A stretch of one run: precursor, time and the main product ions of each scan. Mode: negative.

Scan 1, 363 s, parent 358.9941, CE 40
92.994 162
166.991 59
178.990 70
202.991 85
204.987 65
219.047 85
219.074 83
230.985 91
250.992 118
252.987 59
254.985 859
268.940 144
270.997 73
274.993 243
278.986 129
284.971 85
290.984 176
298.993 122
318.975 182
338.984 207
342.961 346
358.992 999

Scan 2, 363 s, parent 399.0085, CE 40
140.995 254
178.992 506
190.991 408
199.133 880
206.987 322
210.998 579
214.991 415
220.803 361
226.992 464
228.989 307
231.006 367
235.002 332
251.012 250
255.006 276
266.986 320
274.993 249
290.984 334
338.992 317
358.989 387
367.152 290
378.996 374
399.004 999

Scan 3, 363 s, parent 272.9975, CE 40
92.994 299
93.033 239
116.994 334
128.995 144
137.023 775
142.991 182
149.001 140
164.995 129
166.992 340
169.007 272
178.992 117
180.988 124
185.000 226
189.013 217
204.988 495
205.009 233
208.984 187
212.997 251
232.982 999
233.003 230
252.987 808
272.994 893

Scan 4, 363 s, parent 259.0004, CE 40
102.948 302
116.994 142
140.995 191
146.937 294
154.992 454
171.005 156
174.998 506
178.992 274
179.143 199
190.928 155
190.992 877
192.989 660
197.154 257
198.999 282
211.000 268
218.987 773
219.010 229
223.134 233
230.984 192
238.992 999
241.144 492
259.004 790

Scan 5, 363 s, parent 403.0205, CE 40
78.958 956
92.995 406
115.920 562
128.995 346
130.943 744
140.995 362
152.995 322
182.987 329
190.992 999
210.999 603
218.987 478
228.989 408
238.993 947
254.988 477
259.000 760
266.987 382
278.987 742
314.988 340
322.995 455
342.987 561
362.989 429
382.997 643

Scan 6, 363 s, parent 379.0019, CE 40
140.995 98
146.960 430
174.955 999
178.991 145
190.992 102
202.992 155
206.986 120
210.998 154
215.012 110
226.993 124
231.006 103
242.943 221
250.993 112
254.988 96
274.996 99
278.990 118
290.983 193
298.994 168
318.984 198
338.985 238
358.990 208
378.999 394

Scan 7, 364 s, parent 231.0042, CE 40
68.995 385
92.995 76
99.925 63
116.995 331
118.992 62
140.995 336
142.992 62
143.010 57
144.989 61
154.992 107
161.001 62
162.999 60
163.039 51
166.991 53
170.987 52
171.005 95
182.987 330
183.005 60
190.992 999
210.981 302
210.999 776
231.006 609

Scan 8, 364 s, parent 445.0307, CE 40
128.995 638
176.995 503
197.001 519
212.997 668
214.992 661
217.009 931
228.990 492
233.003 725
237.014 999
240.990 873
252.989 927
256.984 480
257.022 533
260.998 505
272.994 604
276.989 491
280.985 851
288.990 513
300.991 934
320.995 552
404.996 484
425.008 500

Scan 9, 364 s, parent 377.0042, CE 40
185.001 393
188.996 343
202.992 418
204.989 490
212.995 462
228.989 445
233.004 566
240.988 664
241.073 468
268.943 409
268.984 849
276.991 325
284.974 898
288.990 467
292.983 414
296.979 351
308.996 405
316.988 678
336.992 569
342.961 446
356.984 557
358.994 999

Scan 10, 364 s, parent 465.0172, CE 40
78.958 243
90.933 314
112.984 269
128.995 203
202.991 282
214.992 371
216.989 191
228.988 276
240.989 227
252.988 999
266.984 208
267.233 500
268.236 208
272.996 542
280.984 771
288.989 254
296.267 587
300.990 804
320.995 558
341.002 570
356.996 195
361.011 299

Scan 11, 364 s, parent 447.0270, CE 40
116.995 208
137.023 171
146.960 433
174.955 999
176.995 153
178.991 149
214.992 534
216.989 218
226.992 153
228.989 233
234.999 369
242.944 501
242.988 320
250.992 175
252.989 194
255.005 248
256.983 179
262.992 515
283.000 779
303.011 408
323.009 325
343.020 229

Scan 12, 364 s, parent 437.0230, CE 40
78.958 62
128.995 49
204.989 66
216.989 81
219.889 181
224.995 50
240.989 71
252.989 368
264.990 55
266.986 98
270.921 257
272.995 320
288.992 48
293.004 212
313.011 157
336.992 52
344.944 61
356.992 49
402.928 111
417.015 66
418.959 999
419.961 129

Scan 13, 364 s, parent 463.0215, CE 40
78.958 72
137.023 75
146.937 79
190.927 69
202.992 109
214.992 175
222.998 90
228.989 70
230.987 151
234.999 169
240.989 110
250.994 170
255.006 203
268.982 73
275.010 129
278.986 91
290.987 156
294.978 70
295.264 999
298.995 92
339.007 152
402.992 76

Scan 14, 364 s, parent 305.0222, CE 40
116.995 200
140.995 227
146.960 219
154.992 554
161.001 334
174.955 257
176.996 202
178.992 603
181.007 405
192.989 325
201.014 326
216.989 955
220.983 493
224.997 264
236.996 224
244.981 952
245.005 227
256.980 300
264.987 999
284.996 544
286.972 532
305.021 279

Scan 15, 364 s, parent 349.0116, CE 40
128.995 336
140.995 259
161.001 316
176.996 382
178.992 602
185.002 372
197.002 272
202.992 235
204.989 420
205.010 382
216.989 765
224.997 325
240.988 999
244.981 567
252.990 315
264.985 409
268.985 856
280.980 356
284.971 568
288.989 759
308.997 499
328.990 615

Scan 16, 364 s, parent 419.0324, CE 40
178.992 302
214.992 837
216.989 329
221.160 361
228.989 680
234.999 958
244.985 210
246.999 203
248.996 218
255.006 999
264.990 212
266.985 751
270.923 388
275.013 698
294.982 869
295.018 446
310.996 206
314.986 654
334.995 302
358.995 285
398.992 233
419.028 595

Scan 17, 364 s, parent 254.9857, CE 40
68.994 42
92.994 150
116.994 50
128.995 55
140.995 39
142.990 21
151.015 40
164.994 28
166.990 91
167.009 24
170.985 35
178.992 53
186.997 44
194.985 155
195.005 38
204.987 25
206.985 72
214.993 290
226.991 22
234.976 40
235.001 153
254.984 999

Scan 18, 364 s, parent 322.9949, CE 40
92.994 197
128.995 114
154.991 152
166.992 194
178.992 999
192.989 211
194.987 161
198.998 826
206.986 101
214.992 266
216.989 503
219.005 888
235.001 191
239.013 382
242.986 292
254.987 132
262.993 373
282.980 373
283.004 243
302.988 293
303.008 215
322.992 361

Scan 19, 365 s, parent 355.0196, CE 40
92.995 131
140.994 161
154.992 117
178.992 105
190.992 862
202.992 114
204.989 410
210.998 999
218.986 109
226.992 125
228.989 229
231.005 973
251.013 587
254.988 108
266.984 257
270.983 236
271.016 233
274.994 253
294.980 165
295.002 149
314.990 266
334.995 173

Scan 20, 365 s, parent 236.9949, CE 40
79.956 29
92.994 33
104.994 25
116.995 20
128.995 25
140.995 36
142.992 48
149.001 23
152.996 19
156.989 32
166.992 52
168.990 23
170.987 88
176.996 72
180.988 19
188.997 43
192.959 23
197.002 98
216.989 999
217.992 18
219.050 18
236.996 748

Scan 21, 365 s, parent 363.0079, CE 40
116.927 568
116.994 341
140.995 383
158.978 389
190.992 839
206.987 279
210.999 412
214.992 512
218.987 754
220.747 267
226.991 423
228.989 571
238.992 801
256.983 585
258.999 602
262.995 320
266.986 321
274.994 300
283.002 318
302.984 999
322.993 566
342.988 617

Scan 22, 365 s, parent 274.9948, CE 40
68.994 123
92.994 220
131.049 721
138.909 89
140.995 156
142.991 132
156.920 83
166.992 68
170.987 60
178.992 161
186.999 63
190.993 104
194.987 83
206.897 264
206.987 234
207.066 470
210.999 63
214.992 297
226.992 158
234.980 118
235.003 219
254.984 999

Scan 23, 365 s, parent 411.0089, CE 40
116.995 383
179.010 384
190.992 525
202.993 513
206.897 999
214.993 399
218.986 849
220.862 481
220.888 492
222.999 626
226.992 486
227.013 435
238.994 704
266.989 642
274.885 905
286.995 508
290.989 490
302.990 522
330.989 508
350.989 512
370.993 588
390.999 663

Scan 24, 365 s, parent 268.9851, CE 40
108.989 55
116.995 180
132.989 67
140.995 68
152.995 52
154.991 142
161.000 61
172.885 74
178.992 144
180.990 61
182.987 161
188.996 104
200.880 98
200.996 79
204.989 70
209.003 137
220.983 87
225.150 87
228.989 999
240.989 119
248.998 700
268.983 234

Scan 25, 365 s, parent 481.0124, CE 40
78.958 422
112.984 290
202.993 325
222.997 308
224.841 367
240.989 643
252.989 735
253.216 351
268.984 650
272.996 602
276.990 310
283.190 722
285.205 306
288.990 382
290.986 383
293.002 408
313.012 262
316.984 393
336.991 417
356.978 291
440.988 354
481.005 999

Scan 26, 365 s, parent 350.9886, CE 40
140.995 185
170.987 191
178.992 772
187.017 147
197.003 143
198.998 450
202.993 144
206.987 597
214.992 175
216.989 324
220.951 181
226.993 804
242.988 145
244.982 243
246.999 963
262.994 153
267.011 331
287.015 173
290.985 514
310.995 316
330.999 417
350.988 999

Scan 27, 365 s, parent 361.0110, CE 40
115.919 199
116.994 180
140.995 277
178.992 277
204.989 220
212.996 223
214.992 181
216.989 390
220.759 392
228.988 289
236.997 193
244.984 195
252.988 809
254.987 211
256.984 216
260.997 293
272.998 244
280.980 648
300.989 999
320.995 578
340.986 574
344.960 487

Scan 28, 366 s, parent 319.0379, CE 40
92.994 158
116.994 339
154.992 142
166.991 412
170.987 237
182.987 158
186.999 184
190.992 218
194.987 349
202.992 251
204.989 215
214.993 606
218.987 202
230.985 229
232.983 304
235.000 199
238.993 339
250.992 286
259.003 189
278.984 999
290.986 189
298.993 670

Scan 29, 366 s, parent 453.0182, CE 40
68.994 63
78.958 62
112.984 999
140.995 49
180.971 195
190.993 48
200.996 54
202.992 60
220.272 216
222.999 57
240.988 188
248.961 309
248.997 68
252.989 49
254.986 52
260.996 58
268.985 107
285.208 92
288.987 74
308.999 66
412.993 63
432.998 51

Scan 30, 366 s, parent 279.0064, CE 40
68.994 292
92.994 224
96.959 249
104.994 166
112.984 233
116.995 274
130.991 372
132.990 290
140.995 159
142.992 160
145.007 610
182.987 202
190.992 703
192.989 209
209.003 355
210.999 345
218.987 824
230.983 233
231.006 183
238.994 999
250.993 167
259.003 775

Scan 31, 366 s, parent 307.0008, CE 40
92.994 148
102.956 298
116.994 116
132.989 104
152.995 199
154.992 148
173.002 287
182.987 93
190.992 203
202.993 121
216.989 539
218.834 133
218.987 208
222.999 100
226.992 184
238.992 173
240.989 96
242.983 102
247.004 172
266.985 999
286.992 455
307.002 451

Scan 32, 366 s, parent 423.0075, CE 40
92.995 97
116.995 106
190.992 123
202.993 93
210.998 120
226.992 98
228.988 201
230.985 82
231.007 98
239.014 91
248.996 126
250.991 89
274.994 102
278.986 999
298.991 476
318.999 375
339.004 106
342.984 164
362.989 190
382.996 170
402.999 181
423.011 520

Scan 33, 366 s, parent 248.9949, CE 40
68.994 27
92.994 38
112.984 999
116.994 111
118.991 41
132.990 22
140.995 44
154.991 40
161.001 39
164.996 23
178.992 99
180.973 23
180.991 26
181.008 26
182.987 83
188.996 90
198.999 32
200.995 28
209.004 69
220.983 26
228.989 601
248.997 531

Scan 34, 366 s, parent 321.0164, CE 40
92.995 240
116.927 469
116.994 145
128.995 151
164.995 146
166.992 187
176.995 136
194.987 175
197.003 168
204.988 198
212.997 195
214.993 164
216.988 565
232.981 207
236.995 388
240.989 999
252.987 411
254.984 212
260.999 478
280.984 376
281.005 283
300.984 420

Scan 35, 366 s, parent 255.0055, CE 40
68.994 196
92.994 631
116.994 187
128.995 206
140.995 144
151.016 92
164.995 89
166.991 389
167.009 73
170.986 114
178.992 214
185.000 62
186.997 162
194.985 526
195.005 144
204.987 157
206.985 264
207.006 60
214.993 999
226.992 64
234.976 135
235.001 580

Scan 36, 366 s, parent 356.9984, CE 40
92.995 301
94.994 306
116.995 265
120.989 210
140.996 185
144.991 274
154.992 212
161.002 306
182.987 192
202.992 193
204.989 371
219.939 196
232.982 283
240.989 282
252.987 193
268.982 327
276.989 172
288.988 178
296.982 176
316.980 424
336.988 331
356.997 999

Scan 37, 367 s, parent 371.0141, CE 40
92.994 295
128.995 218
135.005 200
178.992 462
198.998 298
206.987 283
214.993 212
216.989 484
226.992 335
242.987 225
246.999 416
262.992 230
264.989 200
266.983 622
286.992 206
290.985 457
302.987 220
310.996 373
330.986 379
350.995 391
353.039 324
371.011 999

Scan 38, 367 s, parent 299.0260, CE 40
79.956 999
82.960 57
98.955 407
116.995 35
150.988 88
168.988 31
190.992 53
194.987 25
208.976 28
210.999 25
214.993 27
218.987 64
230.984 37
232.982 26
238.993 90
250.992 30
259.003 54
266.964 75
278.983 167
282.995 210
283.995 26
299.026 388

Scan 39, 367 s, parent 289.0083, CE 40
92.994 82
116.994 127
154.991 171
173.001 77
178.992 177
180.990 94
182.987 97
188.997 77
198.999 85
200.996 180
202.992 88
204.989 298
209.003 140
215.128 83
220.982 75
221.005 87
224.994 109
228.989 999
240.988 414
248.997 764
268.983 314
269.006 241

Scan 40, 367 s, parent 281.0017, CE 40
116.995 135
128.994 79
164.995 51
166.992 160
173.001 63
176.996 56
190.992 64
194.987 134
197.002 73
200.996 113
204.989 161
212.997 77
214.993 54
216.990 83
221.004 135
223.095 85
232.982 229
240.988 999
252.987 72
260.978 126
260.997 434
281.004 584

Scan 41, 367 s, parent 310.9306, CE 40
68.994 103
92.994 182
112.984 92
118.965 106
142.992 91
146.960 573
162.998 209
166.992 75
174.955 999
178.992 120
202.992 241
204.989 136
216.988 71
223.000 194
230.986 186
240.987 94
242.984 118
250.993 357
262.991 88
271.003 248
290.987 350
291.010 108

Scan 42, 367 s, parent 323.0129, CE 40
92.994 242
116.994 140
128.995 130
130.991 273
154.992 154
166.991 214
178.992 999
192.989 290
194.987 169
198.998 836
214.992 331
216.989 695
219.005 851
235.000 285
239.012 466
242.986 390
254.982 226
262.993 505
282.980 502
283.004 357
302.989 549
323.012 568

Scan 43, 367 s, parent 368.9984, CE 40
170.986 146
178.991 460
185.001 254
194.987 171
205.008 448
214.993 178
216.988 944
225.015 260
236.994 165
240.987 237
244.984 931
245.020 255
252.988 254
264.990 999
268.985 147
280.985 153
284.997 531
288.985 170
305.005 183
308.985 144
328.988 292
348.986 289

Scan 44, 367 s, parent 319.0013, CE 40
92.994 140
116.994 322
128.995 132
154.991 136
166.992 305
170.987 187
182.987 130
186.998 144
190.992 191
194.987 325
202.992 228
204.989 237
214.993 505
218.987 187
230.985 172
232.983 311
235.000 193
238.993 303
250.992 223
259.002 183
278.984 999
298.993 658

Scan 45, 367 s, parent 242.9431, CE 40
92.994 212
116.994 101
118.965 201
128.995 144
146.960 750
154.991 48
156.990 57
160.975 33
166.992 137
174.955 999
175.000 46
178.990 39
182.986 99
183.004 80
194.987 265
195.006 35
202.992 427
203.012 65
214.993 71
222.980 216
222.998 307
223.019 36

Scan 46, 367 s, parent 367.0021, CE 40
116.995 248
166.992 285
178.991 410
190.992 248
194.987 249
198.997 298
202.992 551
214.992 353
216.990 354
218.987 240
223.000 626
238.992 248
240.988 575
243.010 375
263.012 272
266.988 259
278.983 430
286.994 267
306.984 695
326.985 556
346.991 585
366.997 999

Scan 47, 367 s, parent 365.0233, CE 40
116.994 313
173.001 475
190.993 526
193.008 331
200.996 939
216.990 462
218.987 452
221.003 927
228.988 670
238.993 363
240.985 816
241.013 708
256.980 812
261.016 405
264.988 584
276.988 549
278.986 390
284.980 874
296.995 383
304.986 688
324.989 999
344.989 692

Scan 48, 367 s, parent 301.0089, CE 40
81.952 213
116.995 255
128.995 115
132.989 110
164.996 144
166.992 221
194.987 234
197.003 204
204.989 195
212.996 126
214.993 126
216.989 257
221.004 125
232.983 483
236.995 110
240.988 999
252.989 289
260.977 181
261.001 463
280.985 809
281.005 293
284.994 205

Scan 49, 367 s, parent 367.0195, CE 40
92.995 306
116.995 345
166.992 355
178.992 495
190.993 264
194.988 465
198.999 357
202.992 839
214.993 383
216.989 424
223.000 917
238.994 326
240.988 702
242.985 264
243.010 418
263.013 423
266.985 405
278.984 444
286.995 349
306.984 999
326.984 763
346.995 703

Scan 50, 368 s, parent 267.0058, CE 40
68.994 107
115.920 257
116.994 305
128.995 145
130.943 233
140.995 376
176.996 114
178.992 789
182.987 142
190.993 147
197.003 103
198.999 377
202.994 107
206.987 766
207.007 106
216.989 862
218.986 258
221.116 109
223.076 460
226.993 999
238.992 134
247.001 917

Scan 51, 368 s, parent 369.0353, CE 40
128.995 149
178.992 520
185.001 255
194.987 148
205.008 532
216.989 879
220.076 192
225.016 299
240.989 218
244.983 940
245.023 241
252.988 219
264.990 999
265.027 144
280.981 211
284.997 514
288.985 176
300.991 156
305.005 214
308.988 152
328.981 360
348.995 307

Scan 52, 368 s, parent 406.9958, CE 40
92.995 582
116.995 348
152.996 402
170.986 389
178.993 323
202.993 317
211.000 378
214.992 432
216.989 483
223.001 342
234.999 356
238.993 460
240.990 470
250.993 369
254.984 348
262.994 454
290.988 442
298.995 334
326.992 636
346.991 330
366.989 577
386.994 999

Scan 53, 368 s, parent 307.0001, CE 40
68.994 67
92.994 97
102.956 249
116.995 79
152.996 90
154.992 116
173.002 96
190.992 136
202.993 106
206.988 67
216.989 484
218.987 168
220.983 59
226.992 162
238.993 119
240.989 106
242.983 83
247.003 182
266.985 999
278.983 57
286.991 387
307.004 309

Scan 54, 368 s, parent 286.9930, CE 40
92.995 53
116.995 111
140.995 107
154.992 129
170.986 57
178.992 220
182.987 75
190.993 82
192.988 67
198.998 87
202.993 71
206.987 221
216.989 321
218.986 134
220.983 94
223.000 51
226.992 334
238.992 77
242.985 62
247.001 329
266.984 999
286.993 591

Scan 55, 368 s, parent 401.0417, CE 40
140.995 167
178.992 202
190.992 359
197.002 177
210.998 144
217.008 248
218.745 156
228.988 903
237.016 259
248.994 364
256.984 999
257.020 180
264.991 180
276.989 794
292.985 202
296.996 663
312.993 136
317.003 273
320.986 147
340.981 239
360.990 231
380.995 340

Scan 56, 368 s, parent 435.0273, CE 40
116.994 145
190.992 151
202.992 287
216.988 207
218.986 146
222.998 231
230.986 248
240.989 220
250.993 343
266.986 235
267.233 999
268.984 204
271.000 299
286.996 143
288.990 149
290.982 496
310.992 199
326.987 148
354.984 214
374.991 305
394.996 232
414.998 212

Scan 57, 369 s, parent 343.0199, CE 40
68.994 341
92.994 333
112.984 255
138.909 254
178.992 331
190.992 407
206.897 999
214.992 460
216.989 500
226.992 262
228.989 319
235.002 391
238.991 290
242.986 433
254.987 271
256.982 405
262.994 654
274.886 319
282.980 283
283.001 464
302.988 782
322.992 639

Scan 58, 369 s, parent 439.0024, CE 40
92.995 458
128.995 326
152.995 346
178.992 406
207.005 331
214.992 351
216.989 353
226.992 440
228.989 533
235.000 314
246.999 422
250.992 457
262.991 403
266.987 492
272.920 303
274.992 422
294.982 336
314.989 748
378.993 685
398.991 537
419.004 700
420.956 999

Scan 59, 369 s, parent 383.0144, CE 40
140.994 213
178.992 216
190.992 756
210.998 497
214.992 181
218.987 584
228.988 308
231.007 275
238.993 999
246.996 211
256.982 369
259.000 834
266.986 291
274.993 237
279.011 503
294.982 186
299.012 194
302.984 576
314.985 324
322.993 390
342.987 474
362.994 516

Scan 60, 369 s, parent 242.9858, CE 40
92.995 119
116.995 44
118.965 72
128.995 62
146.960 315
154.991 21
156.990 29
166.992 56
174.955 419
182.986 35
183.005 29
194.987 113
202.991 159
203.012 35
211.133 32
214.993 27
218.752 26
218.780 19
222.980 75
222.998 147
223.019 22
242.985 999

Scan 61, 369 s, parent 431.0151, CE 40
78.958 860
121.028 570
190.992 583
202.992 619
218.986 808
219.831 999
222.999 910
226.993 527
238.993 663
240.989 880
243.006 535
247.001 684
266.988 605
278.986 481
286.996 439
302.989 446
306.983 576
326.988 497
350.993 444
370.992 535
390.992 562
411.000 542

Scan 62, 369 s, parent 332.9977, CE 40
92.994 162
116.994 161
140.995 214
161.001 154
178.992 370
188.996 288
204.990 153
206.987 263
209.002 372
216.989 377
226.992 160
228.986 252
229.010 299
244.981 372
248.994 237
252.989 596
264.991 389
266.985 239
273.000 466
292.986 597
312.993 538
332.998 999

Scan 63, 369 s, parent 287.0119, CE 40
92.994 52
116.995 115
140.995 95
152.996 50
154.992 103
170.986 46
178.992 209
182.985 65
190.992 81
192.989 129
198.999 87
202.992 63
206.986 186
216.989 385
218.985 136
220.983 90
223.000 44
226.993 316
238.992 67
242.985 68
247.001 297
266.984 999

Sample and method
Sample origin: Edwardsiella tarda
Acquired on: Agilent 6470A
Time: 5 h
Treatment: exogenous L-arginine
Material: Bacterial cells
Medium: M9 minimal medium
Strain: ATCC 15947
This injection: sample source: Wild-type
Study: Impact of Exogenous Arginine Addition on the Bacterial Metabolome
